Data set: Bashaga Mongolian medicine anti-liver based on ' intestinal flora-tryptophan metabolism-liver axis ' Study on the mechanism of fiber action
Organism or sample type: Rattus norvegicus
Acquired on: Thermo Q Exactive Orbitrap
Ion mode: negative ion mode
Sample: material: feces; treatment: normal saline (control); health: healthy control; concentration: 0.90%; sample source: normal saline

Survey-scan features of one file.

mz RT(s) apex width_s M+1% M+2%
497.2945 391 1.1e5 24 26 -
342.8439 391 1.0e5 65 - -
621.4003 391 9.3e4 9 - -
311.1687 391 4.4e4 30 - -
252.9162 391 4.0e4 20 - -
509.2529 391 3.5e4 17 - -
299.8242 391 3.4e4 15 - -
315.8253 391 3.0e4 22 - -
552.7236 391 2.1e4 15 - -
185.9254 391 2.0e4 20 - -
241.2163 393 1.6e5 11 - -
555.1768 393 1.4e5 11 - -
899.5134 393 1.4e5 11 - -
581.1691 393 1.3e5 11 40 -
493.3538 393 9.7e4 11 - -
568.2194 393 8.2e4 11 - -
528.1581 393 7.9e4 15 - -
496.2213 393 7.6e4 11 - -
536.1917 393 7.6e4 13 - -
584.1917 393 7.4e4 11 - -
574.2373 393 7.0e4 13 - -
196.9258 393 6.4e4 24 - -
191.1070 393 6.1e4 78 - -
278.8531 393 5.7e4 85 - -
543.2574 393 4.9e4 7 - -
579.1895 393 4.5e4 9 - -
608.2181 393 4.4e4 11 - -
501.2577 393 4.3e4 9 - -
591.2274 393 4.0e4 15 - -
377.1999 393 3.8e4 9 - -
316.8145 393 3.7e4 26 - -
225.8968 393 3.3e4 13 - -
465.3220 393 2.7e4 26 - -
242.8872 393 2.5e4 17 - -
519.3326 393 2.5e4 9 - -
109.0394 393 2.4e4 20 - -
537.3790 393 2.1e4 15 - -
258.8190 393 1.5e4 28 - -
511.3039 396 4.2e5 35 28 -
239.9033 396 3.4e5 80 - -
103.9189 396 3.1e5 161 - -
500.2785 396 1.6e5 7 - -
193.9100 396 1.5e5 139 - -
684.1169 396 1.4e5 11 - -
188.8939 396 1.2e5 89 - -
438.2376 396 1.1e5 11 - -
606.1750 396 8.5e4 11 - -
391.2162 396 8.0e4 9 - -
203.7984 396 5.5e4 46 - -
493.3168 396 5.4e4 26 - -
321.8723 396 5.3e4 9 - -
215.8681 396 5.2e4 22 - -
487.3061 396 4.5e4 11 - -
306.8158 396 3.9e4 13 - -
179.9354 396 3.7e4 13 - -
184.9015 396 3.0e4 15 - -
484.7901 396 2.2e4 22 - -
245.9035 396 2.1e4 24 - -
401.0874 396 1.8e4 20 - -
268.8244 396 1.7e4 15 - -
390.8706 396 1.6e4 33 - -
217.8601 396 1.6e4 15 - -
499.7798 396 1.5e4 13 - -
250.8581 396 1.3e4 15 - -
149.9121 398 2.8e5 65 - -
641.4632 398 2.7e5 28 41 -
473.3639 398 2.3e5 9 - -
176.8360 398 1.8e5 57 - -
226.8235 398 1.7e5 65 - -
178.8331 398 1.3e5 98 - -
345.2106 398 1.3e5 9 - -
323.2226 398 1.1e5 9 - -
249.8487 398 1.0e5 50 - -
125.8720 398 8.9e4 70 - -
537.2887 398 7.9e4 17 - -
614.3308 398 5.5e4 11 - -
105.9591 398 4.8e4 43 - -
180.8303 398 4.7e4 26 - -
209.8333 398 4.7e4 13 - -
232.8584 398 4.6e4 17 - -
251.8457 398 4.6e4 15 - -
489.3590 398 4.0e4 11 - -
217.8652 398 3.6e4 17 - -
234.8555 398 3.3e4 11 - -
173.9253 398 2.4e4 13 - -
212.9873 398 2.3e4 33 - -
241.7931 398 2.2e4 11 - -
453.3011 400 1.6e5 7 - -
207.8362 400 1.3e5 22 - -
447.3117 400 1.2e5 22 - -
723.3813 400 1.1e5 13 48 -
415.2704 400 9.8e4 11 - -
161.8489 400 4.4e4 46 - -
427.2256 400 4.4e4 9 - -
476.7758 400 3.9e4 43 - -
148.9177 400 3.8e4 65 - -
404.8461 400 2.8e4 20 - -
205.9227 400 2.7e4 20 - -
170.8699 400 2.6e4 43 - -
637.4306 400 2.5e4 17 - -
324.8461 402 3.3e5 67 - -
255.8220 402 2.4e5 87 - -
308.8641 402 2.4e5 96 - -
433.2958 402 2.1e5 9 - -
588.3307 402 1.8e5 15 - -
144.9422 402 1.7e5 178 - -
515.3047 402 1.7e5 13 29 18
295.7362 402 6.8e4 13 - -
408.7884 402 4.9e4 46 - -
280.8687 402 4.6e4 52 - -
306.8684 402 3.9e4 35 - -
297.2433 402 3.5e4 13 - -
299.7302 402 3.5e4 17 - -
244.8969 402 3.1e4 15 - -
453.7864 402 2.9e4 17 - -
271.2282 402 2.7e4 26 - -
475.2908 402 2.7e4 13 - -
232.9314 402 2.6e4 26 - -
387.2205 402 2.6e4 15 - -
285.2071 404 2.4e5 9 - -
485.3272 404 1.3e5 13 - -
347.2226 404 1.1e5 9 - -
576.2035 404 8.5e4 22 - -
544.2656 404 6.9e4 19 - -
310.2104 404 4.2e4 11 - -
337.8768 404 3.7e4 11 - -
159.8591 404 2.7e4 46 - -
552.1269 406 3.5e5 6 - -
554.1235 406 3.2e5 6 - -
457.3320 406 2.6e5 9 - -
518.1469 406 2.0e5 9 - -
434.2674 406 1.5e5 11 - -
265.2171 406 1.3e5 9 - -
479.2468 406 8.6e4 9 - -
132.8989 406 8.0e4 9 - -
616.3042 406 7.4e4 13 - -
602.3090 406 6.6e4 11 - -
137.8906 406 4.7e4 15 - -
637.1400 409 3.9e5 9 40 -
392.1693 409 3.8e5 6 - -
407.1162 409 3.8e5 6 - -
516.1500 409 3.3e5 9 - -
132.8667 409 3.1e5 28 - -
500.2784 409 2.9e5 9 24 -
539.2162 409 2.5e5 9 - -
537.2150 409 2.5e5 9 - -
449.2440 409 2.5e5 9 - -
508.2000 409 2.4e5 9 - -
489.2149 409 2.3e5 9 - -
135.9698 409 2.3e5 13 - -
559.1971 409 2.2e5 11 - -
532.2138 409 1.9e5 9 - -
100.9323 409 1.9e5 46 - -
643.3231 409 1.8e5 11 37 -
134.8639 409 1.8e5 44 - -
375.1789 409 1.6e5 9 - -
654.1301 409 1.4e5 9 - -
527.2597 409 1.4e5 9 - -
521.2424 409 1.0e5 9 - -
185.8650 409 7.7e4 11 - -
224.8030 409 3.8e4 46 - -
665.3042 409 2.6e4 9 - -
536.2076 411 2.9e5 11 - -
626.3326 411 1.0e5 9 - -
337.2054 411 1.0e5 9 - -
459.0757 411 9.8e4 9 - -
119.9457 411 6.3e4 17 - -
385.2233 411 5.1e4 11 - -
513.3086 411 1.8e4 30 - -
489.1947 413 3.3e5 7 31 -
482.2525 413 2.5e5 11 - -
435.2747 413 2.4e5 11 - -
313.2383 413 2.0e5 13 14 -
362.8754 413 1.2e5 250 - -
401.2693 413 8.2e4 9 - -
505.3160 413 6.5e4 22 - -
146.0237 413 6.1e4 122 - -
423.3116 413 3.7e4 11 - -
116.0241 413 3.2e4 13 - -
635.4166 413 2.9e4 19 - -
293.2122 415 2.3e5 11 - -
277.1809 415 2.1e5 9 - -
457.2576 415 2.1e5 7 - -
699.3803 415 1.5e5 7 - -
494.2525 415 1.3e5 7 30 -
440.0197 415 1.1e5 7 - -
438.0224 415 1.0e5 7 - -
136.9087 415 9.4e4 202 - -
222.9130 415 6.0e4 78 - -
474.2626 415 5.9e4 9 - -
193.0863 415 5.9e4 20 - -
229.1806 415 5.2e4 11 - -
177.8440 415 4.7e4 35 - -
553.3185 415 4.6e4 17 - -
218.8759 415 4.4e4 39 - -
357.2284 415 3.6e4 9 - -
125.8978 415 3.3e4 26 - -
212.9872 415 2.6e4 22 - -
178.9228 415 2.4e4 33 - -
160.0394 415 1.4e4 17 - -
